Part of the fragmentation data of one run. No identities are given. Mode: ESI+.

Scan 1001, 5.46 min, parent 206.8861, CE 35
Ion m/z: 122.900
height: 999

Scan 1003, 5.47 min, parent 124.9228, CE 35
Ion m/z: 78.761 82.274 97.214 98.003 107.163 115.097
height: 588 365 864 731 999 139

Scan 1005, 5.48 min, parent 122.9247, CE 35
Ion m/z: 61.062 78.035 88.364 95.247 103.747 113.992
height: 357 999 474 458 330 305

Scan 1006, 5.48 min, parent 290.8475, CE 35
Ion m/z: 122.935 206.829 207.941
height: 41 999 11

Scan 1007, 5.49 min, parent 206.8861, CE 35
Ion m/z: 122.945
height: 999

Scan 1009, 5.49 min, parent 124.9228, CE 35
Ion m/z: 78.713 82.103 97.151 106.466
height: 650 695 999 642

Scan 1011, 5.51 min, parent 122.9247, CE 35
Ion m/z: 68.464 78.179 88.156 92.136 100.182 103.016 117.248
height: 52 172 31 999 72 88 37

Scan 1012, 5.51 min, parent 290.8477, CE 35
Ion m/z: 123.008 206.805 207.840
height: 45 999 14

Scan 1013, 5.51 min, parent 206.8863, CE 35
Ion m/z: 123.029
height: 999

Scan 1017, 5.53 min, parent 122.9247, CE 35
Ion m/z: 79.023 92.108 94.899 97.037 114.119 117.018
height: 12 999 25 33 60 228

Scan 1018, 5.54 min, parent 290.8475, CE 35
Ion m/z: 122.946 206.828 207.908
height: 43 999 11

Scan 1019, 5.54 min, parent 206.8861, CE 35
Ion m/z: 122.915
height: 999

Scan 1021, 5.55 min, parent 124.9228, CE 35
Ion m/z: 82.890 84.892 92.025 94.957 97.061 98.115 99.087 107.026 114.085 118.026
height: 253 86 223 184 999 168 153 762 135 260

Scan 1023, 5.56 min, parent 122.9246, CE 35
Ion m/z: 66.987 80.028 80.961 92.112 95.115 103.867 113.957
height: 21 76 235 999 106 131 34

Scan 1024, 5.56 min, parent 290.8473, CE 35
Ion m/z: 122.928 206.845 207.935
height: 43 999 11

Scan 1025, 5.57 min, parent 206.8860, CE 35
Ion m/z: 122.920
height: 999

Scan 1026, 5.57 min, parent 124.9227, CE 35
Ion m/z: 56.996 78.091 81.037 83.055 85.003 92.018 94.097 97.135 103.106 106.086 107.085 110.081 113.064 118.104 119.075
height: 50 176 134 86 609 999 29 172 13 178 308 37 73 233 17

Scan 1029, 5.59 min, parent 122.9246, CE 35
Ion m/z: 57.021 61.991 79.101 79.978 81.106 83.921 85.009 93.063 102.871 104.066 105.012 105.979
height: 160 401 68 152 497 80 121 52 56 999 128 69

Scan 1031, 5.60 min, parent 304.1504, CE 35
Ion m/z: 185.206 268.212 286.173 287.195
height: 23 10 999 78

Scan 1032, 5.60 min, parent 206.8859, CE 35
Ion m/z: 109.026 122.894 130.167 135.039 151.141 167.098 179.096 188.239 189.123
height: 36 999 15 21 10 11 13 12 21

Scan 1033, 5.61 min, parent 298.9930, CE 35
Ion m/z: 136.987 197.100 201.076 212.794 214.988 226.998 239.026 244.868 252.911 257.164 258.143 263.047 280.992
height: 262 19 868 41 142 10 98 11 16 19 10 97 999

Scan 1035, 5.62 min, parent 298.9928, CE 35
Ion m/z: 116.084 117.031 136.038 137.012 193.193 197.130 201.053 202.087 211.111 213.007 214.901 225.953 226.878 239.054 243.207 243.900 252.132 253.093 257.118 257.826 261.121 263.106 264.261 275.917 279.227 280.870 282.161
height: 50 24 104 405 11 19 849 47 24 37 107 12 21 107 10 14 30 56 22 21 19 70 13 10 69 999 83

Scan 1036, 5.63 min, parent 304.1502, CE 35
Ion m/z: 122.941 185.087 268.260 286.111 287.196
height: 10 24 15 999 85

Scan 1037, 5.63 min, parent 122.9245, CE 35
Ion m/z: 67.021 72.926 76.108 79.028 80.097 81.931 83.873 84.881 88.017 89.059 91.914 94.119 99.047 100.875 101.956 105.110 106.147 110.893 116.123 117.022 117.987
height: 66 123 63 109 43 168 53 125 999 14 389 360 230 611 467 420 92 264 79 75 38

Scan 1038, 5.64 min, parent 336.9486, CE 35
Ion m/z: 99.011 155.054 157.011 163.102 173.018 174.847 216.928 243.005 247.022 258.994 261.007 262.019 263.079 264.994 276.921 290.055 290.914 295.050 300.972 317.132 318.927 320.013 326.684
height: 20 13 105 13 72 455 23 54 15 14 509 40 13 17 70 11 16 27 13 11 999 67 11

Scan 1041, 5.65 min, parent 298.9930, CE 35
Ion m/z: 116.088 136.118 137.046 145.032 163.090 196.991 201.024 202.088 209.094 215.099 226.938 239.079 251.142 252.101 253.082 254.252 263.152 279.182 280.902 282.091 283.254
height: 16 370 322 13 25 11 528 31 13 12 16 30 18 39 49 26 55 60 999 56 14

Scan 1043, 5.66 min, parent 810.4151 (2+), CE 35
Ion m/z: 308.111 665.897 666.534 671.424 680.046 680.928 681.569 722.600 723.524 727.641 728.625 736.574 737.624 787.759 788.540 793.191 794.063 801.742 994.356 1065.392 1066.394 1067.527 1164.390 1165.476 1166.506 1221.533 1222.490 1223.461
height: 30 99 86 28 467 84 24 120 34 34 20 999 198 69 111 41 49 108 41 65 47 19 193 114 37 66 45 19

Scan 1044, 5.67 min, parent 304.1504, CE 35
Ion m/z: 185.087 267.004 268.228 285.008 286.119 287.133
height: 18 12 11 63 999 95

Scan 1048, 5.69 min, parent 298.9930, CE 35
Ion m/z: 115.992 136.092 136.951 145.066 163.009 193.011 201.058 208.173 226.172 238.106 249.043 250.927 252.122 253.056 254.176 256.306 257.892 258.939 263.019 279.170 280.946 282.027
height: 29 628 243 14 21 10 291 60 10 10 53 16 49 45 28 10 13 14 54 63 999 66

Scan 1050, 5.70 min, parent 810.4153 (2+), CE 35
Ion m/z: 308.193 456.323 665.829 666.562 679.833 680.553 681.617 722.329 722.999 723.612 727.738 728.497 736.293 737.081 787.876 788.546 793.665 801.796 802.634 994.441 1065.441 1066.391 1164.447 1165.442 1166.468 1221.534 1222.542 1223.500
height: 47 36 113 116 512 478 67 126 102 36 45 38 841 999 161 121 76 199 38 46 88 65 269 176 81 140 56 34

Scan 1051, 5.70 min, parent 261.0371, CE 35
Ion m/z: 80.993 85.019 98.998 108.973 127.036 145.019 163.054 207.029 219.159 220.098 224.956 242.950 244.067
height: 47 12 296 166 110 72 447 12 16 18 129 999 59

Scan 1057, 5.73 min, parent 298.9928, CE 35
Ion m/z: 136.120 137.020 163.069 201.035 208.194 208.975 253.109 254.281 258.026 263.069 280.938
height: 243 138 11 182 47 10 17 21 12 61 999

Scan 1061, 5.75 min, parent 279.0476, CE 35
Ion m/z: 81.058 98.976 106.103 109.016 126.973 144.927 162.978 180.997 182.005 261.103
height: 15 216 12 89 41 24 149 999 21 14

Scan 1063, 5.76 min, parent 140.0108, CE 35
Ion m/z: 98.960 112.041 122.154
height: 999 38 20

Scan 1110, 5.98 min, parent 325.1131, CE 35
Ion m/z: 97.070 109.120 127.034 145.013 162.950 204.995 235.080 247.061 252.894 258.814 264.916 270.972 288.060 288.900 307.063
height: 58 45 183 466 999 12 11 15 47 11 39 418 67 324 60

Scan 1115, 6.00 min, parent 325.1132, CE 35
Ion m/z: 97.062 109.035 127.103 145.046 162.907 241.094 253.064 264.968 270.989 287.847 288.829 306.927
height: 58 50 183 469 999 13 36 17 392 41 373 36

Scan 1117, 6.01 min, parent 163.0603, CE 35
Ion m/z: 85.050 89.035 95.126 97.113 99.106 100.988 102.104 103.050 107.049 115.007 117.130 119.117 121.084 127.040 135.055 144.999 146.086 147.164 154.159
height: 121 200 30 55 13 26 13 12 415 73 556 35 119 135 179 999 23 13 22

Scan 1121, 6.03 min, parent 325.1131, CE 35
Ion m/z: 97.035 109.065 126.992 145.031 162.865 241.093 247.025 252.953 264.978 270.993 288.201 288.938 307.134
height: 51 42 182 484 999 10 12 41 12 451 75 320 28

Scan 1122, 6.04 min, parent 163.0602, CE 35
Ion m/z: 84.998 89.123 91.129 97.006 101.118 103.076 107.050 108.989 115.097 117.041 121.099 127.077 135.105 144.952 146.009
height: 184 48 11 78 15 10 149 17 29 341 27 202 47 999 11

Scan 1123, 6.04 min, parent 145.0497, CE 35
Ion m/z: 69.066 71.099 75.002 81.079 83.044 85.001 97.049 98.990 109.096 114.987 117.018 127.008
height: 47 29 71 15 14 193 75 260 106 28 24 999

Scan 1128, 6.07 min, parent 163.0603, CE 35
Ion m/z: 85.042 91.121 97.019 99.123 107.099 115.077 117.054 121.085 127.069 135.133 144.950
height: 190 17 68 21 135 24 323 17 179 47 999

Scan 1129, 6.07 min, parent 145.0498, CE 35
Ion m/z: 69.092 75.025 83.086 85.008 97.013 99.016 108.987 115.049 117.084 126.963
height: 41 49 11 234 79 236 134 29 21 999

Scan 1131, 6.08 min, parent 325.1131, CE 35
Ion m/z: 97.080 109.128 127.105 144.999 162.892 247.196 252.914 258.153 258.958 264.950 271.059 288.047 288.908 307.102
height: 62 53 179 506 999 20 57 14 29 10 418 75 490 40

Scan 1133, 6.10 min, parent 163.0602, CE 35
Ion m/z: 85.022 91.066 97.013 99.135 101.114 102.926 107.075 114.934 117.059 118.088 121.162 127.088 134.916 144.956 146.151
height: 174 15 64 21 18 17 144 25 334 13 11 158 60 999 20

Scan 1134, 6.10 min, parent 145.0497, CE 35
Ion m/z: 69.092 71.086 75.047 85.011 97.117 99.010 109.024 115.101 116.992 127.020
height: 43 34 58 207 92 224 115 30 22 999

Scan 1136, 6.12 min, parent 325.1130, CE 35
Ion m/z: 97.074 109.116 127.078 144.956 163.094 199.127 216.916 223.206 229.119 247.088 253.086 257.722 258.832 270.972 287.957 288.848 306.329 307.011
height: 28 21 126 262 381 12 22 24 12 42 92 18 143 389 127 999 12 74

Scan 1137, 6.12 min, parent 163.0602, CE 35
Ion m/z: 85.019 89.094 91.012 97.089 99.066 101.136 103.052 107.138 109.051 115.048 117.006 121.152 126.950 128.070 135.000 144.988 146.082
height: 157 46 13 66 23 19 19 150 11 29 311 18 139 13 67 999 24

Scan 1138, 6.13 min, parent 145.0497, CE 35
Ion m/z: 69.046 70.982 73.088 85.004 96.994 98.982 109.031 115.097 126.975 128.069
height: 52 34 24 389 389 177 117 18 999 13

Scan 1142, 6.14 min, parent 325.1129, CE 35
Ion m/z: 97.088 127.035 145.015 162.915 192.823 199.007 211.000 216.853 223.208 229.101 247.078 252.973 258.885 271.128 288.050 288.888 307.124
height: 16 77 126 222 13 16 13 29 26 21 38 103 165 276 214 999 65

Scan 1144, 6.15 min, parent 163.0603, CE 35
Ion m/z: 85.042 89.111 91.126 97.109 99.108 100.089 101.074 102.064 103.102 107.103 109.024 114.139 115.029 116.143 117.071 118.107 119.030 121.079 125.998 127.008 128.143 135.076 136.070 145.022 146.092
height: 128 56 12 72 25 46 34 33 53 267 14 29 44 37 415 128 15 30 17 167 31 160 12 999 156

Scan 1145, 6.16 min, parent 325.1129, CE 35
Ion m/z: 127.092 144.960 162.919 192.829 198.972 211.019 216.894 223.110 229.085 241.135 247.062 252.951 258.741 270.996 272.029 287.339 288.196 288.831 289.957 306.916
height: 63 115 169 11 16 12 26 27 17 13 32 97 172 288 16 49 132 999 43 87

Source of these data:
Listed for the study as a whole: Jatropha curcas, blank sample
MS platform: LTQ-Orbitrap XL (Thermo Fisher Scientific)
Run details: isolate: KDRI2022_SE15_JC0003; tissue: fruit; organism: Jatropha curcas; dev stage: stage 3
Project: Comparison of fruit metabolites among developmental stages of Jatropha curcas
